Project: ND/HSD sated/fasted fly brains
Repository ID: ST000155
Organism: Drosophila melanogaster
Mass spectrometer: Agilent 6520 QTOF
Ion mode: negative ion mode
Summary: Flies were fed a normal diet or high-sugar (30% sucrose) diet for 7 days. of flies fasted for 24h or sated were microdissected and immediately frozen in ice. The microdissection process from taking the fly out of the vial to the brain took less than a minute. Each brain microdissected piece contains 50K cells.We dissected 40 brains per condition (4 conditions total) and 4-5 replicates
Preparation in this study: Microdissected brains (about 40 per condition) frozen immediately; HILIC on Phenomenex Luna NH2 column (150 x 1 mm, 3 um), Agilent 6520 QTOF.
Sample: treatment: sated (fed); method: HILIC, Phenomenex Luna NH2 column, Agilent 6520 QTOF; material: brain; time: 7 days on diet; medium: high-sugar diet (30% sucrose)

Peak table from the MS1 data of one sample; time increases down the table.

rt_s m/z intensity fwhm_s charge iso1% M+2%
1090 1031.982 1.9e3 5 - - -
1090 287.912 1.7e3 58 - - -
1090 152.929 8.7e2 7 - - -
1090 395.873 7.6e2 20 - - -
1090 272.879 7.5e2 12 - - -
1091 274.881 1.7e3 78 - - -
1091 248.972 1.3e3 94 - - -
1091 114.926 1.0e3 13 - - -
1092 210.927 2.5e3 30 - - -
1092 194.937 1.4e3 9 - - -
1092 311.902 1.3e3 48 - - -
1092 335.906 1.2e3 16 - - -
1092 312.903 1.1e3 8 - - -
1092 442.866 1.1e3 53 1 36 67
1093 352.858 2.4e3 39 - - -
1093 155.947 2.2e3 114 - - -
1093 196.905 1.7e3 25 - - -
1093 338.897 1.1e3 39 - - -
1095 430.834 1.0e3 48 - - -
1096 268.901 7.3e2 58 - - -
1097 691.975 2.7e3 4 - - -
1098 366.886 1.9e3 65 - - -
1098 194.941 1.6e3 27 - - -
1100 283.265 7.6e2 38 - - -
1102 312.906 1.1e3 8 - - -
1102 328.058 1.0e3 18 - - -
1102 414.872 9.8e2 26 - - -
1102 372.867 9.2e2 23 - - -
1103 311.904 1.2e3 13 - - -
1103 365.889 9.1e2 19 - - -
1103 176.932 6.8e2 22 - - -
1104 321.088 1.9e3 20 - - -
1104 312.902 1.2e3 18 - - -
1104 289.909 8.4e2 18 - - -
1106 272.090 1.4e3 21 - - -
1106 156.945 1.4e3 12 - - -
1107 371.870 8.9e2 12 - - -
1107 176.044 7.1e2 20 - - -
1108 308.077 1.3e3 26 - - -
1113 338.068 9.0e2 28 - - -
